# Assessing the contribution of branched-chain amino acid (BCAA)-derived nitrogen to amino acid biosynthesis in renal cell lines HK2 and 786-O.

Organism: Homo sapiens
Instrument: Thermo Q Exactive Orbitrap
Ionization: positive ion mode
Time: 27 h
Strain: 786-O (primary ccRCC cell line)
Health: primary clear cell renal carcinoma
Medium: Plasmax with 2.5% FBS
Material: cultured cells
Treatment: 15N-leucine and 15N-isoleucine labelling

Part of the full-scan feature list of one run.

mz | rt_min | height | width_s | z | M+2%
248.160 | 2.96 | 2.5e5 | 14 | - | -
102.094 | 2.96 | 2.5e5 | 9 | - | -
220.081 | 2.98 | 9.2e5 | 12 | - | -
332.257 | 2.98 | 3.2e5 | 18 | - | -
344.034 | 2.98 | 2.9e5 | 28 | - | -
332.005 | 2.98 | 2.5e5 | 28 | - | -
258.278 | 3.00 | 1.9e6 | 24 | 1 | -
242.063 | 3.00 | 6.6e5 | 10 | - | -
87.044 | 3.00 | 4.3e5 | 21 | - | -
259.089 | 3.00 | 3.8e5 | 10 | - | -
284.116 | 3.00 | 3.1e5 | 10 | - | -
601.151 | 3.00 | 2.5e5 | 18 | - | -
111.117 | 3.02 | 9.7e5 | 56 | - | -
241.203 | 3.02 | 8.9e5 | 40 | - | -
245.095 | 3.02 | 6.8e5 | 15 | - | -
348.325 | 3.02 | 6.4e5 | 24 | - | -
240.053 | 3.02 | 4.4e5 | 14 | - | -
172.133 | 3.02 | 2.5e5 | 33 | - | -
152.070 | 3.02 | 2.5e5 | 10 | - | -
114.055 | 3.04 | 2.0e6 | 22 | - | -
253.139 | 3.04 | 1.4e6 | 14 | - | -
161.092 | 3.04 | 1.1e6 | 21 | - | -
134.117 | 3.04 | 9.2e5 | 12 | - | -
278.211 | 3.04 | 8.5e5 | 16 | - | -
247.178 | 3.04 | 7.5e5 | 19 | - | -
358.367 | 3.04 | 4.7e5 | 24 | - | -
318.201 | 3.04 | 3.5e5 | 16 | - | -
117.102 | 3.04 | 3.3e5 | 30 | - | -
519.214 | 3.04 | 2.8e5 | 19 | - | -
409.130 | 3.04 | 2.7e5 | 18 | - | -
239.112 | 3.04 | 2.6e5 | 9 | - | -
385.126 | 3.04 | 2.5e5 | 13 | - | -
220.182 | 3.04 | 2.4e5 | 17 | - | -
179.117 | 3.04 | 2.4e5 | 13 | - | -
185.128 | 3.06 | 2.6e6 | 22 | 1 | -
111.066 | 3.06 | 1.3e6 | 45 | - | -
376.170 | 3.06 | 1.2e6 | 34 | 1 | -
146.165 | 3.06 | 8.1e5 | 41 | - | -
268.162 | 3.06 | 7.9e5 | 19 | - | -
243.133 | 3.06 | 7.5e5 | 16 | - | -
103.039 | 3.06 | 7.0e5 | 17 | - | -
256.084 | 3.06 | 5.7e5 | 15 | - | -
170.092 | 3.06 | 5.2e5 | 16 | - | -
96.044 | 3.06 | 4.3e5 | 26 | - | -
222.133 | 3.06 | 2.6e5 | 22 | - | -
195.087 | 3.06 | 2.5e5 | 19 | - | -
309.165 | 3.09 | 1.3e6 | 18 | - | -
147.065 | 3.09 | 7.3e5 | 17 | - | -
86.060 | 3.09 | 5.5e5 | 42 | - | -
272.103 | 3.09 | 4.1e5 | 15 | - | -
463.159 | 3.09 | 2.7e5 | 7 | - | -
89.059 | 3.09 | 2.7e5 | 23 | - | -
441.237 | 3.09 | 2.6e5 | 13 | - | -
250.121 | 3.11 | 2.9e6 | 13 | 1 | -
119.070 | 3.11 | 5.2e5 | 18 | - | -
204.134 | 3.11 | 4.3e5 | 18 | - | -
202.070 | 3.11 | 3.4e5 | 22 | - | -
178.107 | 3.13 | 2.1e6 | 15 | - | -
317.131 | 3.13 | 1.6e6 | 13 | - | -
244.165 | 3.13 | 1.5e6 | 17 | - | -
234.076 | 3.13 | 1.4e6 | 38 | - | -
127.072 | 3.13 | 6.9e5 | 12 | - | -
177.123 | 3.13 | 5.5e5 | 23 | - | -
276.180 | 3.13 | 5.1e5 | 17 | - | -
141.088 | 3.13 | 3.0e5 | 12 | - | -
290.170 | 3.13 | 2.4e5 | 32 | - | -
100.075 | 3.15 | 8.4e5 | 17 | - | -
246.170 | 3.15 | 6.9e5 | 16 | - | -
103.021 | 3.15 | 5.9e5 | 18 | - | -
255.046 | 3.15 | 4.5e5 | 17 | - | -
198.087 | 3.15 | 3.8e5 | 17 | - | -
269.100 | 3.15 | 3.6e5 | 17 | - | -
107.070 | 3.15 | 2.7e5 | 42 | - | -
290.207 | 3.15 | 2.5e5 | 20 | - | -
225.095 | 3.17 | 2.0e6 | 13 | 1 | -
315.115 | 3.17 | 5.7e5 | 12 | - | -
173.128 | 3.17 | 4.2e5 | 38 | - | -
228.268 | 3.17 | 4.1e5 | 23 | - | -
332.185 | 3.17 | 3.1e5 | 36 | - | -
125.059 | 3.17 | 2.6e5 | 13 | - | -
171.075 | 3.17 | 2.4e5 | 6 | - | -
236.112 | 3.19 | 1.1e6 | 24 | - | -
149.092 | 3.19 | 8.0e5 | 15 | - | -
112.075 | 3.19 | 4.1e5 | 15 | - | -
200.172 | 3.19 | 4.0e5 | 55 | - | -
244.996 | 3.19 | 3.1e5 | 12 | - | -
99.055 | 3.19 | 2.9e5 | 15 | - | -
274.175 | 3.19 | 2.7e5 | 33 | - | -
103.955 | 3.19 | 2.7e5 | 19 | - | -
280.090 | 3.19 | 2.6e5 | 10 | - | -
218.149 | 3.22 | 2.7e6 | 19 | 1 | -
275.123 | 3.22 | 2.4e6 | 15 | 1 | -
112.062 | 3.22 | 2.1e6 | 10 | - | -
144.102 | 3.22 | 1.2e6 | 17 | - | -
142.086 | 3.22 | 7.4e5 | 19 | - | -
214.090 | 3.22 | 6.8e5 | 46 | - | -
201.087 | 3.22 | 6.3e5 | 18 | - | -
282.190 | 3.22 | 5.8e5 | 15 | - | -
161.024 | 3.22 | 5.2e5 | 9 | - | -
288.224 | 3.22 | 4.0e5 | 23 | - | -
127.050 | 3.22 | 3.4e5 | 18 | - | -
141.038 | 3.22 | 2.8e5 | 10 | - | -
406.181 | 3.22 | 2.4e5 | 19 | - | -
345.086 | 3.24 | 2.6e6 | 18 | - | -
262.128 | 3.24 | 1.9e6 | 17 | 1 | -
159.076 | 3.24 | 6.9e5 | 14 | - | -
205.082 | 3.24 | 6.0e5 | 13 | - | -
248.112 | 3.24 | 5.7e5 | 28 | - | -
121.032 | 3.24 | 4.0e5 | 18 | - | -
233.149 | 3.24 | 2.8e5 | 21 | - | -
106.086 | 3.26 | 2.3e6 | 8 | - | -
317.217 | 3.26 | 1.0e6 | 29 | - | -
128.953 | 3.26 | 7.1e5 | 29 | - | -
313.136 | 3.26 | 5.9e5 | 13 | - | -
319.149 | 3.26 | 5.5e5 | 50 | - | -
183.048 | 3.26 | 4.0e5 | 8 | - | -
288.191 | 3.28 | 6.9e5 | 28 | - | -
217.036 | 3.28 | 3.8e5 | 17 | - | -
137.068 | 3.28 | 2.7e5 | 10 | - | -
315.238 | 3.30 | 1.6e6 | 50 | 1 | -
136.061 | 3.30 | 1.4e6 | 13 | - | -
264.195 | 3.30 | 1.2e6 | 14 | - | -
261.089 | 3.30 | 7.4e5 | 11 | - | -
372.185 | 3.30 | 5.5e5 | 20 | - | -
292.175 | 3.30 | 4.0e5 | 13 | - | -
160.060 | 3.30 | 3.1e5 | 11 | - | -
126.066 | 3.30 | 2.8e5 | 5 | - | -
156.065 | 3.30 | 2.5e5 | 18 | - | -
224.112 | 3.32 | 1.7e6 | 29 | - | -
148.060 | 3.32 | 1.6e6 | 9 | - | -
346.089 | 3.32 | 5.1e5 | 19 | - | -
140.034 | 3.32 | 4.4e5 | 10 | - | -
397.198 | 3.32 | 4.1e5 | 13 | - | -
81.045 | 3.32 | 3.7e5 | 9 | - | -
191.164 | 3.32 | 3.4e5 | 37 | - | -
202.191 | 3.32 | 3.0e5 | 45 | - | -
363.140 | 3.32 | 2.7e5 | 9 | - | -
129.066 | 3.34 | 2.0e6 | 11 | - | -
114.062 | 3.34 | 3.8e5 | 6 | - | -
202.071 | 3.34 | 3.7e5 | 15 | - | -
283.131 | 3.34 | 3.6e5 | 33 | - | -
271.274 | 3.34 | 3.4e5 | 22 | - | -
141.065 | 3.34 | 2.7e5 | 19 | - | -
162.112 | 3.34 | 2.6e5 | 24 | - | -
341.131 | 3.34 | 2.4e5 | 11 | - | -
328.099 | 3.34 | 2.4e5 | 11 | - | -
321.297 | 3.36 | 4.0e5 | 15 | - | -
136.048 | 3.38 | 1.9e6 | 10 | - | -
210.046 | 3.38 | 9.1e5 | 9 | - | -
173.092 | 3.38 | 6.4e5 | 52 | - | -
309.121 | 3.38 | 5.1e5 | 10 | - | -
243.095 | 3.38 | 4.4e5 | 34 | - | -
186.112 | 3.38 | 3.5e5 | 10 | - | -
303.202 | 3.38 | 3.3e5 | 36 | - | -
346.244 | 3.40 | 1.0e6 | 36 | - | -
208.133 | 3.40 | 9.6e5 | 11 | - | -
115.063 | 3.40 | 7.8e5 | 11 | - | -
308.150 | 3.40 | 5.8e5 | 9 | - | -
276.191 | 3.40 | 5.0e5 | 21 | - | -
210.179 | 3.40 | 4.2e5 | 7 | - | -
146.117 | 3.42 | 3.0e6 | 16 | - | -
83.060 | 3.42 | 2.7e6 | 109 | - | -
320.294 | 3.42 | 1.3e6 | 30 | - | -
210.096 | 3.45 | 2.4e6 | 6 | - | -
530.217 | 3.45 | 1.2e6 | 15 | - | -
335.087 | 3.45 | 6.3e5 | 16 | - | -
297.165 | 3.45 | 4.8e5 | 19 | - | -
210.155 | 3.47 | 2.8e6 | 14 | - | -
210.114 | 3.47 | 2.4e6 | 15 | - | -
115.050 | 3.47 | 2.0e6 | 15 | - | -
115.086 | 3.47 | 1.7e6 | 11 | - | -
463.169 | 3.49 | 2.4e6 | 29 | - | -
236.129 | 3.49 | 1.9e6 | 22 | - | -
318.257 | 3.49 | 7.1e5 | 14 | - | -
315.101 | 3.49 | 4.7e5 | 9 | - | -
211.125 | 3.51 | 1.1e6 | 20 | - | -
426.248 | 3.51 | 8.4e5 | 11 | - | -
332.117 | 3.51 | 6.5e5 | 6 | - | -
210.382 | 3.51 | 6.2e5 | 11 | - | -
139.018 | 3.51 | 5.9e5 | 8 | - | -
229.154 | 3.51 | 5.6e5 | 32 | - | -
235.133 | 3.51 | 4.8e5 | 11 | - | -
117.066 | 3.51 | 2.9e5 | 13 | - | -
253.263 | 3.51 | 2.5e5 | 25 | - | -
235.128 | 3.53 | 1.5e6 | 16 | - | -
166.107 | 3.53 | 1.3e6 | 5 | - | -
98.984 | 3.53 | 6.6e5 | 28 | - | -
228.170 | 3.53 | 6.0e5 | 22 | - | -
151.079 | 3.53 | 4.0e5 | 14 | - | -
317.254 | 3.55 | 3.0e6 | 32 | - | -
427.244 | 3.55 | 2.7e6 | 13 | 1 | -
210.169 | 3.55 | 2.3e6 | 17 | - | -
210.213 | 3.55 | 2.3e6 | 10 | - | -
210.152 | 3.55 | 2.2e6 | 18 | - | -
314.107 | 3.55 | 2.1e6 | 27 | - | -
216.070 | 3.55 | 1.2e6 | 24 | - | -
202.155 | 3.55 | 5.1e5 | 25 | - | -
210.158 | 3.57 | 3.0e6 | 20 | - | -
210.149 | 3.57 | 2.6e6 | 20 | - | -
118.086 | 3.57 | 2.4e6 | 23 | - | -
482.250 | 3.57 | 1.8e6 | 15 | 1 | -
84.044 | 3.57 | 1.4e6 | 35 | - | -
214.125 | 3.57 | 7.6e5 | 13 | - | -
310.149 | 3.57 | 5.8e5 | 14 | - | -
371.128 | 3.57 | 5.6e5 | 5 | - | -
210.218 | 3.59 | 3.1e6 | 11 | - | -
288.110 | 3.59 | 3.1e6 | 34 | - | -
210.046 | 3.59 | 2.0e6 | 4 | - | -
189.073 | 3.59 | 1.4e6 | 18 | - | -
481.254 | 3.59 | 6.4e5 | 13 | - | -
465.166 | 3.59 | 5.0e5 | 9 | - | -
251.184 | 3.59 | 4.8e5 | 52 | - | -
209.886 | 3.59 | 4.5e5 | 20 | - | -
210.053 | 3.62 | 1.7e6 | 9 | - | -
250.180 | 3.62 | 1.5e6 | 15 | - | -
210.221 | 3.62 | 7.0e5 | 17 | - | -
163.063 | 3.62 | 5.9e5 | 13 | - | -
210.180 | 3.62 | 5.7e5 | 8 | - | -
263.109 | 3.64 | 9.7e5 | 17 | - | -
462.175 | 3.64 | 8.4e5 | 29 | - | -
353.195 | 3.64 | 8.2e5 | 13 | - | -
421.184 | 3.64 | 6.6e5 | 7 | - | -
307.129 | 3.64 | 4.9e5 | 9 | - | -
192.118 | 3.64 | 3.0e5 | 12 | - | -
310.166 | 3.66 | 2.8e6 | 14 | 1 | -
297.152 | 3.66 | 4.4e5 | 10 | - | -
192.086 | 3.68 | 2.4e6 | 18 | - | -
233.168 | 3.68 | 1.5e6 | 23 | - | -
241.154 | 3.68 | 1.4e6 | 201 | - | -
422.193 | 3.68 | 9.5e5 | 11 | - | -
159.112 | 3.68 | 9.0e5 | 17 | - | -
198.042 | 3.68 | 6.3e5 | 18 | - | -
464.173 | 3.68 | 5.1e5 | 34 | - | -
200.139 | 3.68 | 4.1e5 | 36 | - | -
289.113 | 3.68 | 3.6e5 | 13 | - | -
227.138 | 3.68 | 3.5e5 | 17 | - | -
291.135 | 3.68 | 3.4e5 | 6 | - | -
337.146 | 3.68 | 3.3e5 | 13 | - | -
276.180 | 3.68 | 3.0e5 | 13 | - | -
222.148 | 3.70 | 2.8e6 | 17 | 1 | -
331.222 | 3.70 | 2.1e6 | 18 | 1 | -
174.076 | 3.70 | 1.4e6 | 20 | - | -
377.137 | 3.70 | 1.1e6 | 14 | 1 | -
103.054 | 3.70 | 9.6e5 | 14 | - | -
334.273 | 3.70 | 6.2e5 | 43 | - | -
187.071 | 3.70 | 4.8e5 | 20 | - | -
409.198 | 3.70 | 4.7e5 | 6 | - | -
158.081 | 3.70 | 4.6e5 | 32 | - | -
536.164 | 3.70 | 4.5e5 | 33 | - | -
346.160 | 3.70 | 3.6e5 | 10 | - | -
237.022 | 3.72 | 2.0e6 | 14 | - | -
210.097 | 3.72 | 1.2e6 | 11 | - | -
215.040 | 3.72 | 1.2e6 | 15 | - | -
235.912 | 3.72 | 1.1e6 | 189 | - | -
309.170 | 3.72 | 8.8e5 | 12 | - | -
274.175 | 3.72 | 7.9e5 | 37 | - | -
262.175 | 3.72 | 7.2e5 | 23 | - | -
476.189 | 3.72 | 6.4e5 | 13 | - | -
242.006 | 3.72 | 4.9e5 | 15 | - | -
206.102 | 3.72 | 4.7e5 | 23 | - | -
218.102 | 3.72 | 4.3e5 | 21 | - | -
279.118 | 3.72 | 4.2e5 | 9 | - | -
200.237 | 3.72 | 4.1e5 | 21 | - | -
310.179 | 3.72 | 3.4e5 | 13 | - | -
365.172 | 3.72 | 3.4e5 | 5 | - | -
118.065 | 3.72 | 3.3e5 | 15 | - | -
262.128 | 3.72 | 2.5e5 | 6 | - | -
258.278 | 3.72 | 2.5e5 | 9 | - | -
236.164 | 3.74 | 1.9e6 | 17 | 1 | -
296.163 | 3.74 | 1.6e6 | 19 | - | -
251.123 | 3.74 | 1.0e6 | 18 | - | -
100.075 | 3.74 | 9.0e5 | 19 | - | -
266.136 | 3.74 | 6.3e5 | 18 | - | -
369.112 | 3.74 | 5.8e5 | 15 | - | -
121.031 | 3.74 | 5.7e5 | 8 | - | -
222.096 | 3.74 | 4.8e5 | 17 | - | -
161.092 | 3.74 | 4.3e5 | 23 | - | -
248.160 | 3.74 | 3.5e5 | 27 | - | -
203.102 | 3.74 | 3.3e5 | 21 | - | -
188.091 | 3.74 | 3.2e5 | 18 | - | -
291.118 | 3.74 | 3.1e5 | 19 | - | -
180.032 | 3.74 | 3.0e5 | 13 | - | -
251.138 | 3.74 | 2.8e5 | 6 | - | -
294.137 | 3.76 | 1.0e6 | 19 | 1 | -
325.189 | 3.76 | 4.0e5 | 12 | - | -
105.074 | 3.76 | 3.3e5 | 17 | - | -
319.149 | 3.76 | 3.3e5 | 32 | - | -
230.149 | 3.76 | 3.1e5 | 31 | - | -
526.430 | 3.76 | 2.6e5 | 22 | - | -
313.175 | 3.76 | 2.5e5 | 30 | - | -
161.128 | 3.79 | 1.4e6 | 22 | 1 | -
205.155 | 3.79 | 5.3e5 | 18 | - | -
305.133 | 3.79 | 3.5e5 | 12 | - | -
264.126 | 3.79 | 3.1e5 | 22 | - | -
364.170 | 3.79 | 2.9e5 | 19 | - | -
249.107 | 3.79 | 2.8e5 | 26 | - | -
261.107 | 3.81 | 1.1e6 | 17 | - | -
325.116 | 3.81 | 8.4e5 | 18 | - | -
112.112 | 3.81 | 5.2e5 | 13 | - | -
209.113 | 3.81 | 5.1e5 | 17 | - | -
145.097 | 3.81 | 3.7e5 | 26 | - | -
244.078 | 3.81 | 3.7e5 | 14 | - | -
332.184 | 3.81 | 3.1e5 | 28 | - | -
355.116 | 3.81 | 2.9e5 | 18 | - | -
424.362 | 3.81 | 2.9e5 | 19 | - | -
323.180 | 3.81 | 2.5e5 | 14 | - | -
98.060 | 3.83 | 8.3e5 | 15 | - | -
204.086 | 3.83 | 8.3e5 | 15 | - | -
261.120 | 3.83 | 6.2e5 | 26 | - | -
216.133 | 3.83 | 4.6e5 | 24 | - | -
308.144 | 3.83 | 2.9e5 | 12 | - | -
144.102 | 3.85 | 2.6e6 | 10 | - | -
137.045 | 3.85 | 1.6e6 | 12 | - | -
239.105 | 3.85 | 1.2e6 | 15 | 1 | -
159.027 | 3.85 | 4.3e5 | 13 | - | -
194.117 | 3.85 | 3.2e5 | 47 | - | -
174.022 | 3.85 | 3.2e5 | 13 | - | -
215.138 | 3.85 | 2.9e5 | 29 | - | -
131.118 | 3.85 | 2.6e5 | 23 | - | -
177.087 | 3.87 | 1.3e6 | 14 | - | -
238.152 | 3.87 | 8.1e5 | 24 | - | -
199.069 | 3.87 | 7.6e5 | 17 | - | -
173.092 | 3.87 | 3.3e5 | 28 | - | -
294.184 | 3.87 | 2.8e5 | 15 | - | -
188.128 | 3.87 | 2.7e5 | 27 | - | -
111.044 | 3.87 | 2.7e5 | 15 | - | -
277.139 | 3.89 | 1.2e6 | 21 | - | -
171.076 | 3.89 | 5.0e5 | 17 | - | -
145.985 | 3.89 | 3.4e5 | 33 | - | -
191.110 | 3.89 | 2.9e5 | 32 | - | -
283.131 | 3.89 | 2.5e5 | 36 | - | -
205.100 | 3.91 | 5.7e5 | 22 | - | -
142.086 | 3.91 | 5.0e5 | 40 | - | -
167.128 | 3.91 | 4.1e5 | 26 | - | -
216.066 | 3.91 | 4.0e5 | 15 | - | -
193.118 | 3.91 | 3.4e5 | 13 | - | -
240.053 | 3.91 | 2.6e5 | 14 | - | -
152.070 | 3.94 | 1.4e6 | 17 | 1 | -
233.113 | 3.94 | 1.3e6 | 19 | 1 | -
98.984 | 3.94 | 5.3e5 | 13 | - | -
304.211 | 3.94 | 4.2e5 | 17 | - | -
198.087 | 3.94 | 4.0e5 | 21 | - | -
180.123 | 3.94 | 2.5e5 | 10 | - | -
301.259 | 3.96 | 2.5e6 | 33 | 1 | -
262.164 | 3.96 | 5.3e5 | 24 | - | -
170.165 | 3.96 | 3.2e5 | 31 | - | -
272.110 | 3.96 | 2.9e5 | 11 | - | -
259.164 | 3.96 | 2.4e5 | 15 | - | -
228.097 | 3.98 | 2.1e6 | 15 | 1 | -
186.221 | 3.98 | 1.1e6 | 37 | - | -
268.165 | 3.98 | 6.4e5 | 21 | - | -
250.079 | 3.98 | 4.9e5 | 10 | - | -
455.187 | 4.00 | 5.9e5 | 11 | - | -
304.119 | 4.00 | 2.7e5 | 14 | - | -
211.111 | 4.02 | 1.5e6 | 12 | 1 | -
186.073 | 4.02 | 2.6e5 | 13 | - | -
256.022 | 4.04 | 5.6e5 | 26 | - | -
303.115 | 4.06 | 2.0e6 | 14 | - | -
87.093 | 4.06 | 1.4e6 | 6 | - | -
328.160 | 4.06 | 7.6e5 | 28 | - | -
98.984 | 4.06 | 5.5e5 | 13 | - | -
252.089 | 4.06 | 3.1e5 | 18 | - | -
467.073 | 4.06 | 2.8e5 | 14 | - | -
148.096 | 4.06 | 2.7e5 | 29 | - | -
203.139 | 4.09 | 2.1e6 | 90 | - | -
394.181 | 4.09 | 7.5e5 | 23 | - | -
421.184 | 4.09 | 5.8e5 | 20 | - | -
157.170 | 4.09 | 4.6e5 | 37 | - | -
217.118 | 4.09 | 4.4e5 | 32 | - | -
225.134 | 4.09 | 3.8e5 | 28 | - | -
319.114 | 4.09 | 2.4e5 | 32 | - | -
221.149 | 4.11 | 2.8e6 | 14 | - | -
514.166 | 4.11 | 1.2e6 | 14 | 1 | -
425.125 | 4.11 | 5.7e5 | 24 | - | -
204.133 | 4.11 | 5.6e5 | 17 | - | -
482.404 | 4.11 | 2.8e5 | 24 | - | -
299.126 | 4.13 | 1.5e6 | 13 | - | -
272.090 | 4.13 | 1.4e6 | 15 | - | -
147.084 | 4.13 | 1.4e6 | 18 | - | -
188.175 | 4.13 | 1.1e6 | 28 | - | -
439.148 | 4.13 | 1.1e6 | 14 | 1 | -
330.249 | 4.13 | 2.8e5 | 26 | - | -
212.047 | 4.15 | 1.2e6 | 23 | - | -
250.014 | 4.15 | 8.6e5 | 34 | - | -
316.186 | 4.15 | 4.8e5 | 19 | - | -
212.044 | 4.15 | 4.8e5 | 10 | - | -
318.201 | 4.15 | 3.6e5 | 23 | - | -
141.065 | 4.15 | 3.5e5 | 17 | - | -
340.153 | 4.15 | 3.4e5 | 13 | - | -
260.258 | 4.15 | 3.2e5 | 27 | - | -
159.076 | 4.15 | 2.8e5 | 15 | - | -
105.074 | 4.15 | 2.6e5 | 22 | - | -
370.233 | 4.15 | 2.5e5 | 13 | - | -
87.093 | 4.17 | 2.4e6 | 6 | - | -
492.184 | 4.17 | 1.3e6 | 14 | 1 | -
187.144 | 4.17 | 1.3e6 | 90 | - | -
214.090 | 4.17 | 1.0e6 | 29 | - | -
100.075 | 4.17 | 9.9e5 | 5 | - | -
139.072 | 4.17 | 5.2e5 | 17 | - | -
174.125 | 4.17 | 3.9e5 | 18 | - | -
